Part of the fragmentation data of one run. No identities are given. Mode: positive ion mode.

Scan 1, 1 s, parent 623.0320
mz 289.9330 rel_int 5
mz 331.9437 rel_int 9
mz 351.9522 rel_int 6
mz 393.9644 rel_int 16
mz 413.9716 rel_int 10
mz 415.9682 rel_int 11
mz 455.9830 rel_int 14
mz 457.9787 rel_int 5
mz 475.9903 rel_int 15
mz 477.9857 rel_int 33
mz 540.0047 rel_int 85
mz 541.0089 rel_int 9
mz 558.0161 rel_int 27
mz 623.0312 rel_int 100

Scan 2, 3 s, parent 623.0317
mz 269.9258 rel_int 4
mz 289.9314 rel_int 6
mz 331.9446 rel_int 11
mz 351.9523 rel_int 7
mz 353.9478 rel_int 5
mz 373.9575 rel_int 4
mz 393.9642 rel_int 18
mz 395.9587 rel_int 4
mz 413.9727 rel_int 12
mz 415.9672 rel_int 13
mz 455.9829 rel_int 16
mz 457.9777 rel_int 5
mz 475.9889 rel_int 18
mz 477.9857 rel_int 35
mz 540.0038 rel_int 87
mz 541.0083 rel_int 10
mz 558.0157 rel_int 29
mz 623.0314 rel_int 100

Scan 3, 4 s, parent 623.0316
mz 289.9313 rel_int 6
mz 331.9450 rel_int 11
mz 351.9518 rel_int 6
mz 353.9473 rel_int 4
mz 373.9582 rel_int 4
mz 393.9641 rel_int 19
mz 413.9703 rel_int 13
mz 415.9670 rel_int 12
mz 455.9828 rel_int 17
mz 457.9802 rel_int 6
mz 475.9902 rel_int 18
mz 477.9867 rel_int 34
mz 540.0044 rel_int 94
mz 541.0066 rel_int 9
mz 558.0155 rel_int 26
mz 623.0315 rel_int 100

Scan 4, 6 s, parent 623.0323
mz 269.9245 rel_int 4
mz 289.9319 rel_int 7
mz 331.9454 rel_int 12
mz 351.9515 rel_int 8
mz 353.9473 rel_int 4
mz 393.9643 rel_int 20
mz 413.9706 rel_int 11
mz 415.9665 rel_int 11
mz 455.9828 rel_int 20
mz 457.9793 rel_int 6
mz 475.9900 rel_int 20
mz 477.9854 rel_int 33
mz 540.0042 rel_int 97
mz 541.0061 rel_int 10
mz 558.0148 rel_int 29
mz 623.0321 rel_int 100

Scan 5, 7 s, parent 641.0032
mz 602.0235 rel_int 100

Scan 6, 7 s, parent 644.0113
mz 517.9980 rel_int 5
mz 582.0147 rel_int 7
mz 602.0203 rel_int 32
mz 644.0123 rel_int 100

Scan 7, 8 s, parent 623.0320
mz 287.9349 rel_int 4
mz 289.9315 rel_int 5
mz 331.9439 rel_int 10
mz 351.9521 rel_int 7
mz 373.9566 rel_int 4
mz 393.9640 rel_int 18
mz 413.9703 rel_int 13
mz 415.9659 rel_int 14
mz 455.9831 rel_int 15
mz 457.9795 rel_int 6
mz 475.9889 rel_int 18
mz 477.9847 rel_int 31
mz 540.0034 rel_int 84
mz 541.0058 rel_int 8
mz 558.0156 rel_int 25
mz 623.0317 rel_int 100

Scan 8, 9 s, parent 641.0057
mz 602.0245 rel_int 100
mz 603.0258 rel_int 32

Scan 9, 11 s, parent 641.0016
mz 540.0036 rel_int 17
mz 602.0212 rel_int 100
mz 622.0244 rel_int 17
mz 640.9996 rel_int 25

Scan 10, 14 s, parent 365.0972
mz 104.0798 rel_int 2
mz 118.0608 rel_int 2
mz 127.0132 rel_int 1
mz 138.9498 rel_int 2
mz 157.0114 rel_int 2
mz 162.0546 rel_int 2
mz 175.0376 rel_int 8
mz 184.0414 rel_int 2
mz 185.0227 rel_int 2
mz 186.0270 rel_int 2
mz 187.0385 rel_int 2
mz 203.0347 rel_int 34
mz 204.0383 rel_int 2
mz 214.9739 rel_int 2
mz 232.9836 rel_int 3
mz 327.1054 rel_int 2
mz 363.1195 rel_int 2
mz 365.0976 rel_int 100

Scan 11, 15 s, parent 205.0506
mz 71.0161 rel_int 7
mz 82.0334 rel_int 13
mz 84.0506 rel_int 10
mz 84.9980 rel_int 100
mz 96.0154 rel_int 25
mz 98.0306 rel_int 10
mz 98.9469 rel_int 14
mz 100.0133 rel_int 11
mz 116.0467 rel_int 9
mz 118.0599 rel_int 46
mz 126.0298 rel_int 7
mz 127.0131 rel_int 7
mz 128.0444 rel_int 10
mz 138.0311 rel_int 11
mz 144.0414 rel_int 18
mz 144.0783 rel_int 22
mz 145.0277 rel_int 15
mz 158.0588 rel_int 7

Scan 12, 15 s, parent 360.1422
mz 60.9938 rel_int 4
mz 69.0004 rel_int 16
mz 81.0022 rel_int 4
mz 84.9979 rel_int 100
mz 86.0017 rel_int 4
mz 87.0129 rel_int 7
mz 96.9993 rel_int 40
mz 99.0161 rel_int 11
mz 109.0013 rel_int 25
mz 115.0132 rel_int 8
mz 118.0607 rel_int 6
mz 127.0138 rel_int 56
mz 128.0170 rel_int 6
mz 141.0102 rel_int 4
mz 145.0266 rel_int 67
mz 162.0549 rel_int 8
mz 163.0386 rel_int 19
mz 172.0288 rel_int 7

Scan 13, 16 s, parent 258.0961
mz 84.0143 rel_int 5
mz 86.0660 rel_int 24
mz 98.9559 rel_int 11
mz 104.0790 rel_int 66
mz 105.0829 rel_int 4
mz 112.0067 rel_int 3
mz 112.0227 rel_int 4
mz 118.0594 rel_int 4
mz 124.0139 rel_int 48
mz 124.9747 rel_int 100
mz 125.0176 rel_int 5
mz 125.9775 rel_int 3
mz 130.0241 rel_int 4
mz 171.0409 rel_int 3
mz 184.0543 rel_int 43
mz 185.0541 rel_int 4
mz 235.0542 rel_int 3
mz 258.0950 rel_int 8

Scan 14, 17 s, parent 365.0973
mz 98.0427 rel_int 4
mz 162.0138 rel_int 5
mz 175.0367 rel_int 23
mz 203.0347 rel_int 43
mz 209.0148 rel_int 4
mz 217.0579 rel_int 5
mz 363.1310 rel_int 4
mz 365.0977 rel_int 100

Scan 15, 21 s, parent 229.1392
mz 70.0317 rel_int 12
mz 85.0356 rel_int 5
mz 96.0524 rel_int 9
mz 98.0313 rel_int 4
mz 109.0386 rel_int 4
mz 114.0286 rel_int 8
mz 114.0645 rel_int 7
mz 116.0431 rel_int 4
mz 120.0561 rel_int 4
mz 124.0518 rel_int 10
mz 136.0356 rel_int 4
mz 142.0630 rel_int 100
mz 143.0680 rel_int 4
mz 169.0288 rel_int 4
mz 170.0612 rel_int 5
mz 229.1380 rel_int 74

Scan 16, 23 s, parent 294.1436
mz 84.9987 rel_int 6
mz 86.0657 rel_int 10
mz 97.0012 rel_int 8
mz 98.0676 rel_int 6
mz 110.0328 rel_int 6
mz 132.0787 rel_int 17
mz 138.0312 rel_int 6
mz 140.0839 rel_int 6
mz 143.0347 rel_int 7
mz 161.0473 rel_int 12
mz 164.0877 rel_int 6
mz 210.0934 rel_int 10
mz 212.1114 rel_int 26
mz 230.1231 rel_int 100
mz 231.1286 rel_int 11
mz 258.1191 rel_int 45
mz 259.1259 rel_int 7
mz 276.1293 rel_int 13

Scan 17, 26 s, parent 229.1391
mz 70.0300 rel_int 9
mz 95.0210 rel_int 5
mz 104.0222 rel_int 5
mz 114.0289 rel_int 14
mz 114.0614 rel_int 5
mz 116.0406 rel_int 7
mz 124.0516 rel_int 10
mz 131.0621 rel_int 6
mz 142.0620 rel_int 100
mz 143.0665 rel_int 5
mz 153.0309 rel_int 5
mz 229.1389 rel_int 69

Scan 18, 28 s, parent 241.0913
mz 84.0494 rel_int 38
mz 123.0183 rel_int 35
mz 127.0247 rel_int 67
mz 128.0839 rel_int 41
mz 133.0423 rel_int 27
mz 135.9791 rel_int 26
mz 143.9662 rel_int 29
mz 152.0505 rel_int 29
mz 196.0783 rel_int 100
mz 241.0950 rel_int 74

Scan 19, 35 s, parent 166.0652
mz 77.0081 rel_int 5
mz 79.0235 rel_int 6
mz 84.9291 rel_int 8
mz 91.0240 rel_int 12
mz 93.0402 rel_int 7
mz 95.0204 rel_int 3
mz 102.0184 rel_int 3
mz 103.0262 rel_int 82
mz 104.0293 rel_int 9
mz 107.0213 rel_int 3
mz 118.0393 rel_int 4
mz 119.0471 rel_int 3
mz 120.0549 rel_int 100
mz 121.0592 rel_int 9

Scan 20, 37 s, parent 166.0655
mz 77.0065 rel_int 6
mz 84.9295 rel_int 18
mz 91.0252 rel_int 9
mz 93.0406 rel_int 15
mz 103.0265 rel_int 97
mz 104.0306 rel_int 11
mz 120.0546 rel_int 100
mz 121.0587 rel_int 5

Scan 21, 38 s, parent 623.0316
mz 269.9253 rel_int 5
mz 289.9326 rel_int 7
mz 291.9278 rel_int 5
mz 329.9493 rel_int 5
mz 331.9445 rel_int 12
mz 351.9516 rel_int 9
mz 353.9492 rel_int 4
mz 393.9641 rel_int 22
mz 413.9713 rel_int 12
mz 415.9661 rel_int 12
mz 455.9840 rel_int 18
mz 457.9775 rel_int 6
mz 475.9903 rel_int 22
mz 477.9860 rel_int 37
mz 540.0042 rel_int 90
mz 541.0053 rel_int 11
mz 558.0148 rel_int 33
mz 623.0325 rel_int 100

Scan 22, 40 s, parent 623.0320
mz 269.9238 rel_int 5
mz 289.9332 rel_int 6
mz 291.9281 rel_int 5
mz 331.9445 rel_int 12
mz 351.9524 rel_int 8
mz 353.9491 rel_int 5
mz 393.9641 rel_int 25
mz 395.9608 rel_int 5
mz 413.9703 rel_int 14
mz 415.9670 rel_int 14
mz 455.9835 rel_int 19
mz 457.9811 rel_int 6
mz 475.9904 rel_int 20
mz 477.9854 rel_int 39
mz 540.0040 rel_int 93
mz 541.0059 rel_int 10
mz 558.0152 rel_int 34
mz 623.0312 rel_int 100

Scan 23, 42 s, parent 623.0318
mz 269.9238 rel_int 5
mz 287.9352 rel_int 4
mz 289.9312 rel_int 8
mz 331.9439 rel_int 12
mz 351.9520 rel_int 8
mz 373.9553 rel_int 4
mz 393.9635 rel_int 22
mz 413.9704 rel_int 14
mz 415.9666 rel_int 12
mz 455.9832 rel_int 19
mz 457.9777 rel_int 5
mz 475.9898 rel_int 22
mz 477.9856 rel_int 37
mz 478.9819 rel_int 4
mz 540.0040 rel_int 93
mz 541.0071 rel_int 10
mz 558.0151 rel_int 31
mz 623.0311 rel_int 100

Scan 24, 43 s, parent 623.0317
mz 269.9245 rel_int 4
mz 289.9315 rel_int 7
mz 290.9155 rel_int 5
mz 331.9445 rel_int 10
mz 351.9517 rel_int 10
mz 353.9477 rel_int 4
mz 373.9563 rel_int 5
mz 393.9649 rel_int 23
mz 413.9715 rel_int 15
mz 415.9671 rel_int 13
mz 455.9830 rel_int 20
mz 457.9801 rel_int 6
mz 475.9911 rel_int 21
mz 477.9857 rel_int 34
mz 540.0047 rel_int 91
mz 541.0082 rel_int 10
mz 558.0153 rel_int 31
mz 623.0316 rel_int 100

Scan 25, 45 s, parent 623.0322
mz 269.9248 rel_int 5
mz 289.9324 rel_int 6
mz 291.9274 rel_int 5
mz 329.9491 rel_int 5
mz 331.9445 rel_int 10
mz 351.9526 rel_int 7
mz 353.9476 rel_int 5
mz 393.9640 rel_int 21
mz 413.9705 rel_int 13
mz 415.9662 rel_int 12
mz 455.9833 rel_int 17
mz 457.9793 rel_int 7
mz 475.9905 rel_int 20
mz 477.9856 rel_int 34
mz 540.0043 rel_int 90
mz 541.0077 rel_int 8
mz 558.0160 rel_int 28
mz 623.0323 rel_int 100

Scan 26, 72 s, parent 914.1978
mz 291.1055 rel_int 3
mz 293.1616 rel_int 100
mz 294.1206 rel_int 2
mz 294.1620 rel_int 14
mz 295.1668 rel_int 5
mz 644.0044 rel_int 12
mz 645.0074 rel_int 4

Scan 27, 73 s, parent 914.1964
mz 293.1607 rel_int 100
mz 294.1614 rel_int 19
mz 295.1458 rel_int 3
mz 295.1668 rel_int 5
mz 622.0424 rel_int 5
mz 644.0107 rel_int 22
mz 645.0196 rel_int 3

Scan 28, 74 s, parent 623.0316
mz 125.9664 rel_int 5
mz 289.9322 rel_int 8
mz 329.9502 rel_int 5
mz 331.9456 rel_int 15
mz 351.9522 rel_int 8
mz 353.9473 rel_int 5
mz 393.9636 rel_int 21
mz 413.9703 rel_int 16
mz 415.9690 rel_int 16
mz 455.9837 rel_int 23
mz 457.9796 rel_int 7
mz 475.9904 rel_int 23
mz 477.9857 rel_int 40
mz 540.0037 rel_int 95
mz 541.0062 rel_int 10
mz 558.0152 rel_int 32
mz 559.0209 rel_int 5
mz 623.0313 rel_int 100

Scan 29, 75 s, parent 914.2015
mz 293.1604 rel_int 100
mz 294.1661 rel_int 16
mz 295.1360 rel_int 3
mz 297.1260 rel_int 2
mz 644.0108 rel_int 20

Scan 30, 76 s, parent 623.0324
mz 289.9314 rel_int 7
mz 329.9485 rel_int 5
mz 331.9436 rel_int 12
mz 351.9506 rel_int 9
mz 353.9467 rel_int 5
mz 393.9638 rel_int 25
mz 395.9593 rel_int 5
mz 413.9707 rel_int 14
mz 415.9669 rel_int 15
mz 455.9829 rel_int 20
mz 457.9781 rel_int 6
mz 475.9892 rel_int 26
mz 477.9857 rel_int 38
mz 478.9849 rel_int 5
mz 540.0038 rel_int 95
mz 541.0080 rel_int 11
mz 558.0153 rel_int 30
mz 623.0314 rel_int 100

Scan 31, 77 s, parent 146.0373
mz 77.0055 rel_int 5
mz 91.0245 rel_int 13
mz 104.0235 rel_int 8
mz 117.0299 rel_int 15
mz 118.0383 rel_int 8
mz 128.0250 rel_int 7
mz 146.0368 rel_int 100

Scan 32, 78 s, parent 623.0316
mz 289.9324 rel_int 6
mz 290.9152 rel_int 5
mz 291.9268 rel_int 5
mz 331.9443 rel_int 13
mz 351.9510 rel_int 8
mz 393.9648 rel_int 24
mz 395.9601 rel_int 5
mz 413.9708 rel_int 15
mz 415.9679 rel_int 13
mz 455.9832 rel_int 20
mz 457.9796 rel_int 6
mz 475.9888 rel_int 20
mz 477.9854 rel_int 33
mz 478.9833 rel_int 5
mz 540.0040 rel_int 93
mz 541.0060 rel_int 9
mz 558.0150 rel_int 31
mz 623.0318 rel_int 100

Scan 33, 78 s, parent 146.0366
mz 91.0246 rel_int 21
mz 95.0234 rel_int 5
mz 104.0210 rel_int 5
mz 117.0284 rel_int 7
mz 118.0390 rel_int 11
mz 128.0240 rel_int 8
mz 146.0372 rel_int 100

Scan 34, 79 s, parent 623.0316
mz 289.9297 rel_int 6
mz 290.9155 rel_int 5
mz 329.9503 rel_int 4
mz 331.9440 rel_int 11
mz 351.9514 rel_int 8
mz 353.9485 rel_int 5
mz 373.9565 rel_int 4
mz 393.9635 rel_int 21
mz 413.9706 rel_int 14
mz 415.9664 rel_int 13
mz 455.9841 rel_int 19
mz 457.9786 rel_int 6
mz 475.9901 rel_int 21
mz 477.9856 rel_int 35
mz 540.0038 rel_int 93
mz 541.0062 rel_int 10
mz 558.0150 rel_int 28
mz 623.0320 rel_int 100

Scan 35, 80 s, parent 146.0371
mz 84.9310 rel_int 3
mz 91.0244 rel_int 12
mz 104.0221 rel_int 10
mz 117.0316 rel_int 7
mz 118.0370 rel_int 11
mz 121.9932 rel_int 6
mz 123.9890 rel_int 4
mz 128.0249 rel_int 6
mz 146.0368 rel_int 100

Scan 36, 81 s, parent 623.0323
mz 125.9664 rel_int 4
mz 287.9363 rel_int 4
mz 289.9313 rel_int 7
mz 329.9496 rel_int 4
mz 331.9442 rel_int 12
mz 351.9507 rel_int 11
mz 353.9471 rel_int 6
mz 393.9635 rel_int 21
mz 413.9701 rel_int 14
mz 415.9666 rel_int 13
mz 455.9828 rel_int 18
mz 457.9782 rel_int 7
mz 475.9901 rel_int 21
mz 477.9860 rel_int 37
mz 540.0045 rel_int 91
mz 541.0078 rel_int 11
mz 558.0146 rel_int 30
mz 623.0310 rel_int 100

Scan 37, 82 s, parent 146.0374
mz 60.9530 rel_int 8
mz 77.0051 rel_int 7
mz 91.0249 rel_int 19
mz 104.0228 rel_int 6
mz 117.0307 rel_int 17
mz 118.0425 rel_int 6
mz 121.9913 rel_int 5
mz 128.0245 rel_int 11
mz 146.0371 rel_int 100

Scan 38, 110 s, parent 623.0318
mz 269.9248 rel_int 5
mz 289.9306 rel_int 6
mz 291.9270 rel_int 4
mz 331.9452 rel_int 12
mz 351.9509 rel_int 8
mz 353.9479 rel_int 5
mz 373.9569 rel_int 5
mz 393.9638 rel_int 23
mz 413.9711 rel_int 15
mz 415.9653 rel_int 13
mz 455.9826 rel_int 18
mz 457.9782 rel_int 7
mz 475.9904 rel_int 22
mz 477.9855 rel_int 39
mz 540.0037 rel_int 96
mz 541.0072 rel_int 12
mz 558.0145 rel_int 31
mz 623.0322 rel_int 100

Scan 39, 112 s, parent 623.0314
mz 269.9247 rel_int 5
mz 289.9309 rel_int 9
mz 331.9446 rel_int 10
mz 351.9513 rel_int 9
mz 353.9478 rel_int 5
mz 393.9633 rel_int 24
mz 395.9622 rel_int 4
mz 413.9712 rel_int 14
mz 415.9652 rel_int 12
mz 455.9828 rel_int 18
mz 457.9798 rel_int 6
mz 475.9905 rel_int 19
mz 477.9852 rel_int 34
mz 478.9848 rel_int 4
mz 540.0042 rel_int 91
mz 541.0073 rel_int 11
mz 558.0145 rel_int 31
mz 623.0309 rel_int 100

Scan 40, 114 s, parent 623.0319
mz 125.9658 rel_int 4
mz 289.9315 rel_int 6
mz 331.9434 rel_int 11
mz 351.9528 rel_int 7
mz 353.9471 rel_int 4
mz 393.9643 rel_int 20
mz 395.9603 rel_int 5
mz 413.9706 rel_int 14
mz 415.9658 rel_int 13
mz 455.9820 rel_int 17
mz 457.9791 rel_int 5
mz 475.9906 rel_int 19
mz 477.9853 rel_int 35
mz 540.0045 rel_int 91
mz 541.0066 rel_int 9
mz 558.0156 rel_int 28
mz 559.0166 rel_int 4
mz 623.0313 rel_int 100

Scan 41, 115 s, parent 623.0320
mz 269.9225 rel_int 4
mz 289.9309 rel_int 6
mz 290.9161 rel_int 5
mz 311.9366 rel_int 5
mz 331.9440 rel_int 11
mz 351.9517 rel_int 7
mz 393.9641 rel_int 23
mz 395.9590 rel_int 5
mz 413.9706 rel_int 14
mz 415.9667 rel_int 15
mz 455.9826 rel_int 18
mz 457.9775 rel_int 5
mz 475.9899 rel_int 23
mz 477.9857 rel_int 37
mz 540.0038 rel_int 95
mz 541.0058 rel_int 9
mz 558.0154 rel_int 31
mz 623.0313 rel_int 100

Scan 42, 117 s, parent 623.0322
mz 269.9241 rel_int 4
mz 289.9307 rel_int 7
mz 331.9439 rel_int 12
mz 333.9412 rel_int 4
mz 351.9514 rel_int 8
mz 353.9453 rel_int 5
mz 393.9647 rel_int 21
mz 413.9698 rel_int 13
mz 415.9665 rel_int 13
mz 455.9828 rel_int 18
mz 457.9768 rel_int 4
mz 475.9902 rel_int 20
mz 477.9852 rel_int 39
mz 478.9858 rel_int 4
mz 540.0040 rel_int 93
mz 541.0069 rel_int 12
mz 558.0154 rel_int 30
mz 623.0323 rel_int 100

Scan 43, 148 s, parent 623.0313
mz 289.9321 rel_int 6
mz 329.9491 rel_int 4
mz 331.9450 rel_int 10
mz 351.9511 rel_int 10
mz 353.9460 rel_int 5
mz 373.9565 rel_int 4
mz 393.9633 rel_int 23
mz 413.9716 rel_int 12
mz 415.9657 rel_int 14
mz 455.9828 rel_int 18
mz 457.9790 rel_int 5
mz 475.9893 rel_int 19
mz 477.9857 rel_int 34
mz 478.9843 rel_int 4
mz 540.0033 rel_int 92
mz 541.0059 rel_int 9
mz 558.0146 rel_int 29
mz 623.0311 rel_int 100

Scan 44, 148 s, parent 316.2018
mz 81.0382 rel_int 15
mz 84.0498 rel_int 22
mz 102.0633 rel_int 100
mz 103.0676 rel_int 8
mz 115.0123 rel_int 16
mz 123.0915 rel_int 50
mz 128.0807 rel_int 11
mz 130.9770 rel_int 6
mz 165.0294 rel_int 6
mz 233.1035 rel_int 5
mz 316.1985 rel_int 23

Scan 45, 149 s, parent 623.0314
mz 287.9349 rel_int 4
mz 289.9312 rel_int 7
mz 290.9165 rel_int 5
mz 331.9442 rel_int 11
mz 351.9512 rel_int 8
mz 353.9469 rel_int 4
mz 373.9564 rel_int 5
mz 393.9633 rel_int 21
mz 413.9707 rel_int 15
mz 415.9667 rel_int 13
mz 455.9831 rel_int 19
mz 457.9786 rel_int 4
mz 475.9896 rel_int 21
mz 477.9853 rel_int 35
mz 540.0035 rel_int 85
mz 541.0069 rel_int 10
mz 558.0148 rel_int 29
mz 623.0312 rel_int 100

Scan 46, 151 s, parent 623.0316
mz 269.9237 rel_int 5
mz 287.9347 rel_int 5
mz 289.9322 rel_int 7
mz 291.9270 rel_int 4
mz 331.9446 rel_int 13
mz 351.9520 rel_int 9
mz 373.9590 rel_int 5
mz 393.9634 rel_int 23
mz 413.9712 rel_int 13
mz 415.9666 rel_int 13
mz 455.9825 rel_int 18
mz 457.9803 rel_int 7
mz 475.9904 rel_int 20
mz 477.9857 rel_int 35
mz 540.0043 rel_int 90
mz 541.0079 rel_int 10
mz 558.0154 rel_int 33
mz 623.0319 rel_int 100

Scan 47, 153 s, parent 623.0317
mz 269.9235 rel_int 6
mz 289.9317 rel_int 7
mz 329.9480 rel_int 5
mz 331.9444 rel_int 14
mz 333.9401 rel_int 5
mz 351.9526 rel_int 10
mz 353.9500 rel_int 5
mz 393.9643 rel_int 24
mz 413.9716 rel_int 16
mz 415.9669 rel_int 13
mz 455.9834 rel_int 19
mz 457.9796 rel_int 7
mz 475.9901 rel_int 24
mz 477.9854 rel_int 39
mz 540.0040 rel_int 100
mz 541.0074 rel_int 12
mz 558.0158 rel_int 31
mz 623.0311 rel_int 100

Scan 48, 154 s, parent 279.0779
mz 92.0201 rel_int 26
mz 95.0314 rel_int 4
mz 108.0170 rel_int 58
mz 109.0200 rel_int 4
mz 110.0340 rel_int 3
mz 122.0454 rel_int 10
mz 123.0523 rel_int 4
mz 124.0617 rel_int 100
mz 125.0650 rel_int 5
mz 155.9896 rel_int 47
mz 156.9913 rel_int 2
mz 186.0142 rel_int 28
mz 187.0174 rel_int 3
mz 204.0265 rel_int 59
mz 205.0273 rel_int 6
mz 213.0968 rel_int 22
mz 214.0994 rel_int 3
mz 279.0780 rel_int 11

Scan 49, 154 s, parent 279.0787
mz 92.0200 rel_int 27
mz 95.0314 rel_int 7
mz 108.0168 rel_int 62
mz 109.0205 rel_int 4
mz 110.0330 rel_int 4
mz 122.0459 rel_int 10
mz 123.0532 rel_int 3
mz 124.0615 rel_int 100
mz 125.0458 rel_int 3
mz 125.0637 rel_int 5
mz 155.9893 rel_int 42
mz 156.9927 rel_int 3
mz 186.0140 rel_int 35
mz 204.0260 rel_int 54
mz 205.0282 rel_int 5
mz 206.0235 rel_int 3
mz 213.0971 rel_int 22
mz 279.0783 rel_int 12

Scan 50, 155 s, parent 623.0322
mz 269.9237 rel_int 4
mz 289.9328 rel_int 7
mz 290.9144 rel_int 4
mz 331.9439 rel_int 11
mz 351.9516 rel_int 8
mz 393.9643 rel_int 22
mz 395.9598 rel_int 4
mz 413.9713 rel_int 13
mz 415.9660 rel_int 12
mz 455.9837 rel_int 18
mz 457.9810 rel_int 6
mz 475.9887 rel_int 18
mz 477.9850 rel_int 32
mz 478.9837 rel_int 4
mz 540.0042 rel_int 91
mz 541.0072 rel_int 10
mz 558.0153 rel_int 31
mz 623.0319 rel_int 100

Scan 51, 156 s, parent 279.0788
mz 92.0200 rel_int 28
mz 93.0250 rel_int 3
mz 95.0311 rel_int 5
mz 107.0319 rel_int 3
mz 108.0170 rel_int 61
mz 109.0214 rel_int 3
mz 110.0330 rel_int 5
mz 122.0458 rel_int 8
mz 123.0527 rel_int 3
mz 124.0615 rel_int 100
mz 125.0459 rel_int 3
mz 125.0641 rel_int 7
mz 155.9896 rel_int 41
mz 186.0146 rel_int 25
mz 204.0260 rel_int 43
mz 205.0283 rel_int 4
mz 213.0969 rel_int 20
mz 279.0786 rel_int 11

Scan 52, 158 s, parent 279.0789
mz 80.0186 rel_int 2
mz 92.0199 rel_int 29
mz 93.0259 rel_int 3
mz 95.0314 rel_int 7
mz 108.0169 rel_int 69
mz 109.0201 rel_int 5
mz 110.0332 rel_int 3
mz 122.0455 rel_int 9
mz 123.0529 rel_int 4
mz 124.0616 rel_int 100
mz 125.0477 rel_int 3
mz 125.0646 rel_int 7
mz 155.9894 rel_int 43
mz 186.0144 rel_int 25
mz 204.0263 rel_int 46
mz 205.0282 rel_int 5
mz 213.0968 rel_int 20
mz 279.0791 rel_int 11

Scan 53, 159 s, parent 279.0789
mz 80.0182 rel_int 4
mz 92.0200 rel_int 33
mz 95.0307 rel_int 6
mz 108.0169 rel_int 70
mz 109.0190 rel_int 5
mz 120.0553 rel_int 18
mz 122.0449 rel_int 9
mz 123.0525 rel_int 4
mz 124.0617 rel_int 100
mz 125.0455 rel_int 5
mz 125.0638 rel_int 7
mz 155.9898 rel_int 42
mz 156.9899 rel_int 4
mz 186.0142 rel_int 24
mz 204.0263 rel_int 50
mz 205.0286 rel_int 6
mz 213.0972 rel_int 21
mz 279.0777 rel_int 10

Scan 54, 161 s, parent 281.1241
mz 92.0202 rel_int 21
mz 105.0422 rel_int 8
mz 108.0170 rel_int 38
mz 119.0593 rel_int 8
mz 120.0540 rel_int 29
mz 124.0611 rel_int 59
mz 131.0595 rel_int 13
mz 133.0403 rel_int 9
mz 133.0761 rel_int 8
mz 145.0778 rel_int 19
mz 155.9884 rel_int 20
mz 173.0772 rel_int 8
mz 186.0143 rel_int 23
mz 204.0270 rel_int 22
mz 213.0951 rel_int 8
mz 279.0790 rel_int 10
mz 279.1141 rel_int 8
mz 281.1236 rel_int 100

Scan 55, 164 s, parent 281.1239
mz 86.0668 rel_int 10
mz 91.0264 rel_int 7
mz 92.0197 rel_int 9
mz 108.0176 rel_int 12
mz 117.0439 rel_int 12
mz 119.0581 rel_int 7
mz 121.0396 rel_int 7
mz 124.0619 rel_int 24
mz 131.0597 rel_int 8
mz 133.0781 rel_int 10
mz 135.0559 rel_int 12
mz 142.0526 rel_int 7
mz 147.0566 rel_int 9
mz 159.0948 rel_int 12
mz 163.0541 rel_int 7
mz 173.0779 rel_int 9
mz 279.1107 rel_int 10
mz 281.1241 rel_int 100

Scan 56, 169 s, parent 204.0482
mz 116.0224 rel_int 15
mz 117.0282 rel_int 3
mz 131.0554 rel_int 3
mz 143.0831 rel_int 3
mz 144.0211 rel_int 37
mz 145.0241 rel_int 4
mz 162.0331 rel_int 100
mz 163.0387 rel_int 6
mz 190.0420 rel_int 3
mz 204.0500 rel_int 3

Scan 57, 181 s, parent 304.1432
mz 107.0580 rel_int 3
mz 131.0589 rel_int 3
mz 145.0771 rel_int 3
mz 146.0746 rel_int 3
mz 171.0946 rel_int 3
mz 184.0963 rel_int 8
mz 185.1007 rel_int 4
mz 195.0973 rel_int 3
mz 212.1260 rel_int 50
mz 213.1289 rel_int 7
mz 240.1581 rel_int 3
mz 258.1368 rel_int 6
mz 271.1458 rel_int 3
mz 276.1465 rel_int 8
mz 286.1293 rel_int 4
mz 286.1681 rel_int 100
mz 287.1720 rel_int 18
mz 304.1440 rel_int 15

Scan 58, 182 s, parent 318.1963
mz 119.0584 rel_int 1
mz 131.0621 rel_int 1
mz 159.0944 rel_int 1
mz 171.0607 rel_int 1
mz 186.1089 rel_int 1
mz 198.1094 rel_int 4
mz 199.1168 rel_int 2
mz 216.1203 rel_int 1
mz 217.1302 rel_int 1
mz 225.1117 rel_int 1
mz 252.1813 rel_int 4
mz 270.1939 rel_int 2
mz 272.1505 rel_int 1
mz 285.1578 rel_int 1
mz 300.1852 rel_int 24
mz 301.1880 rel_int 4
mz 302.1963 rel_int 1
mz 318.1961 rel_int 100

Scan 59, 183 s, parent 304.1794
mz 184.0927 rel_int 6
mz 185.1014 rel_int 4
mz 271.1443 rel_int 3
mz 286.1683 rel_int 100
mz 287.1711 rel_int 18
mz 304.1801 rel_int 19

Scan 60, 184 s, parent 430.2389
mz 81.0395 rel_int 3
mz 84.0498 rel_int 2
mz 99.0156 rel_int 8
mz 102.0635 rel_int 7
mz 115.0128 rel_int 14
mz 123.0922 rel_int 14
mz 124.0947 rel_int 3
mz 159.0435 rel_int 39
mz 160.0466 rel_int 3
mz 176.0717 rel_int 3
mz 216.1062 rel_int 100
mz 217.1096 rel_int 18
mz 218.1141 rel_int 2
mz 242.1238 rel_int 7
mz 298.1909 rel_int 2
mz 430.2380 rel_int 10

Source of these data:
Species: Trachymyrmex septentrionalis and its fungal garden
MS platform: impact HD
Latitude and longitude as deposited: 39.78 N, 74.63 W
Material: fungus garden
Extract: dichloromethane:methanol 2:1
Dataset: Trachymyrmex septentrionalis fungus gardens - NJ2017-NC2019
